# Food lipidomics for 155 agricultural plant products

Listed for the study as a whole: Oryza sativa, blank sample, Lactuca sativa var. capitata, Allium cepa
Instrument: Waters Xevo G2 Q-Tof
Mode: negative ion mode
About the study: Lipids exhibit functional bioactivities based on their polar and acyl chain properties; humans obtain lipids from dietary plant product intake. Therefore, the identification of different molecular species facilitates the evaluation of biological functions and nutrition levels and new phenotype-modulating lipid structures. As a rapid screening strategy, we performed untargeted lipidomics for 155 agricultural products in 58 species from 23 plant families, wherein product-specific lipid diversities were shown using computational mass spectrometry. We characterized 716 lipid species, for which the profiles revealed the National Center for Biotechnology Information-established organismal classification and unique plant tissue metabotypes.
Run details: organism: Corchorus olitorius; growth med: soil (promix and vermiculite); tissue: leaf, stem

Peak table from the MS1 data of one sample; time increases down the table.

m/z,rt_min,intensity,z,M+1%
836.562,4.17,6.6e2,1,63
912.521,4.19,2.6e2,-,-
1581.121,4.23,5.8e2,-,-
1467.069,4.23,4.7e2,-,-
862.578,4.23,3.7e2,-,-
721.495,4.27,4.0e2,-,-
769.563,4.29,4.0e2,-,-
734.579,4.29,3.2e2,-,-
773.539,4.29,2.8e2,-,-
819.548,4.32,7.0e2,1,65
1489.100,4.32,3.8e2,-,-
142.882,4.32,2.6e2,-,-
671.460,4.34,4.2e2,-,-
869.579,4.34,3.8e2,-,-
1506.135,4.34,3.6e2,-,-
1524.093,4.34,2.6e2,-,-
845.571,4.37,4.8e2,-,-
320.721,4.37,2.1e2,-,-
822.587,4.39,7.1e2,-,-
786.534,4.39,4.8e2,-,-
144.881,4.39,3.1e2,-,-
100.933,4.40,6.9e2,-,-
1502.133,4.40,5.5e2,-,-
1534.173,4.40,4.4e2,-,-
1584.123,4.40,3.0e2,-,-
690.515,4.42,6.0e2,-,-
971.532,4.42,5.4e2,-,-
889.583,4.42,4.1e2,-,-
812.544,4.42,3.7e2,-,-
987.529,4.42,3.1e2,-,-
794.547,4.43,6.1e2,-,-
1001.644,4.43,3.1e2,-,-
923.518,4.43,3.0e2,-,-
843.561,4.45,2.9e2,-,-
137.008,4.45,2.4e2,-,-
1476.114,4.45,2.4e2,-,-
1014.556,4.48,5.3e2,-,-
750.596,4.48,5.2e2,-,-
1019.533,4.50,6.1e2,1,92
1042.557,4.50,3.4e2,-,-
1004.518,4.53,7.4e2,-,-
669.463,4.53,6.7e2,-,-
1006.547,4.53,5.7e2,-,-
195.813,4.53,4.7e2,-,-
1058.569,4.53,3.9e2,-,-
1057.580,4.53,3.6e2,-,-
144.883,4.53,2.7e2,-,-
860.510,4.55,5.2e2,-,-
982.533,4.55,2.3e2,-,-
792.615,4.57,4.2e2,-,-
939.555,4.57,3.7e2,-,-
807.584,4.57,3.4e2,-,-
792.539,4.60,3.7e2,-,-
1590.163,4.60,2.1e2,1,138
821.567,4.62,7.6e2,-,-
1012.549,4.62,7.3e2,-,-
800.540,4.62,6.2e2,-,-
669.451,4.62,5.9e2,-,-
780.611,4.64,6.9e2,-,-
1528.134,4.64,5.9e2,1,91
671.458,4.64,5.0e2,-,-
812.557,4.64,3.3e2,-,-
898.584,4.64,2.4e2,-,-
735.604,4.66,2.1e2,-,-
715.533,4.68,6.7e2,-,-
847.585,4.68,6.4e2,-,-
786.531,4.68,1.8e2,-,-
770.577,4.69,7.4e2,-,-
843.591,4.71,6.4e2,-,-
842.597,4.71,5.5e2,-,-
1560.187,4.73,5.3e2,1,83
1522.212,4.73,4.7e2,-,-
1544.165,4.73,2.0e2,-,-
1002.548,4.75,7.0e2,-,-
918.476,4.75,6.4e2,-,-
876.531,4.75,6.1e2,-,-
1554.240,4.75,4.1e2,-,-
1021.529,4.75,2.9e2,-,-
322.712,4.77,4.6e2,-,-
943.487,4.77,3.4e2,-,-
1014.542,4.80,5.6e2,1,62
843.609,4.80,4.5e2,-,-
982.533,4.80,2.4e2,-,-
928.639,4.82,5.9e2,-,-
1009.556,4.82,5.6e2,-,-
741.542,4.85,7.1e2,1,73
1564.242,4.85,5.8e2,-,-
669.452,4.88,5.5e2,-,-
714.504,4.88,2.4e2,-,-
1508.205,4.88,2.0e2,-,-
1594.224,4.90,6.5e2,-,-
840.581,4.90,4.4e2,1,79
320.715,4.90,3.8e2,-,-
299.200,4.90,2.4e2,-,-
1594.319,4.90,1.9e2,-,-
814.569,4.92,6.9e2,-,-
826.588,4.92,4.8e2,-,-
860.538,4.92,4.7e2,-,-
981.505,4.92,3.6e2,-,-
871.551,4.92,3.3e2,-,-
902.484,4.92,2.7e2,-,-
794.566,4.93,2.0e2,-,-
1548.228,4.95,6.5e2,1,76
949.530,4.95,5.4e2,-,-
381.375,4.95,5.0e2,-,-
654.568,4.95,3.0e2,-,-
986.553,4.95,2.6e2,-,-
816.572,4.97,4.6e2,-,-
671.459,4.97,3.7e2,-,-
716.592,4.97,3.6e2,-,-
806.595,4.97,3.5e2,-,-
973.547,4.97,3.3e2,-,-
987.526,4.97,3.1e2,-,-
1577.255,4.97,2.5e2,-,-
884.587,4.97,2.5e2,-,-
797.625,4.99,5.3e2,-,-
886.579,4.99,3.7e2,-,-
913.682,4.99,3.7e2,-,-
485.284,4.99,3.3e2,-,-
848.595,4.99,2.5e2,-,-
697.473,4.99,2.4e2,-,-
320.724,4.99,2.1e2,-,-
857.611,5.01,5.8e2,-,-
974.708,5.01,4.4e2,-,-
1008.558,5.01,4.2e2,-,-
791.641,5.01,4.1e2,-,-
768.572,5.02,2.7e2,-,-
814.555,5.02,6.7e2,-,-
870.600,5.02,3.9e2,1,47
824.547,5.02,3.0e2,-,-
823.571,5.02,2.7e2,-,-
1016.507,5.02,2.5e2,-,-
959.490,5.02,1.9e2,-,-
461.401,5.03,4.7e2,-,-
846.579,5.03,3.9e2,-,-
1589.248,5.03,3.4e2,-,-
854.618,5.03,3.0e2,-,-
926.616,5.03,6.0e2,-,-
840.576,5.03,5.7e2,-,-
759.620,5.03,5.6e2,-,-
845.595,5.03,5.1e2,-,-
137.012,5.03,3.8e2,-,-
805.567,5.03,3.5e2,-,-
691.431,5.03,2.7e2,-,-
669.443,5.04,6.7e2,1,36
670.466,5.04,3.7e2,-,-
942.650,5.04,3.3e2,1,70
767.565,5.04,3.0e2,-,-
812.543,5.04,2.1e2,-,-
927.634,5.05,5.4e2,-,-
782.572,5.05,4.5e2,-,-
918.670,5.05,4.0e2,-,-
946.595,5.05,2.8e2,-,-
973.535,5.05,2.0e2,-,-
847.591,5.06,2.5e2,-,-
1006.512,5.06,2.3e2,-,-
914.682,5.06,2.1e2,-,-
814.565,5.07,7.2e2,-,-
1010.551,5.07,2.4e2,-,-
120.058,5.07,2.0e2,-,-
503.418,5.08,4.3e2,-,-
961.485,5.08,3.4e2,-,-
806.606,5.08,2.2e2,-,-
671.470,5.09,5.4e2,-,-
796.583,5.09,4.3e2,-,-
1562.227,5.09,4.2e2,-,-
299.203,5.09,3.2e2,-,-
1600.239,5.09,2.8e2,-,-
800.548,5.09,2.7e2,-,-
1533.208,5.09,2.2e2,-,-
912.682,5.09,2.1e2,-,-
106.039,5.10,2.7e2,-,-
631.531,5.10,2.6e2,-,-
638.509,5.10,2.3e2,-,-
1552.263,5.10,2.2e2,-,-
938.494,5.10,2.0e2,-,-
1011.560,5.10,5.2e2,-,-
822.582,5.10,2.8e2,-,-
868.648,5.11,4.6e2,1,50
691.443,5.11,3.3e2,-,-
1535.232,5.11,3.3e2,-,-
144.882,5.11,3.2e2,-,-
777.629,5.12,3.1e2,-,-
872.551,5.12,2.9e2,-,-
1553.257,5.12,2.5e2,-,-
142.885,5.12,2.0e2,-,-
841.579,5.13,4.4e2,-,-
758.607,5.13,3.5e2,-,-
861.642,5.13,3.3e2,-,-
805.570,5.13,2.3e2,-,-
962.497,5.13,2.3e2,-,-
775.613,5.14,4.8e2,-,-
827.583,5.14,4.0e2,-,-
834.615,5.14,3.9e2,-,-
952.509,5.14,6.3e2,-,-
986.512,5.14,5.2e2,-,-
830.593,5.14,5.0e2,-,-
916.521,5.14,2.9e2,-,-
877.644,5.14,2.8e2,-,-
130.041,5.14,2.5e2,-,-
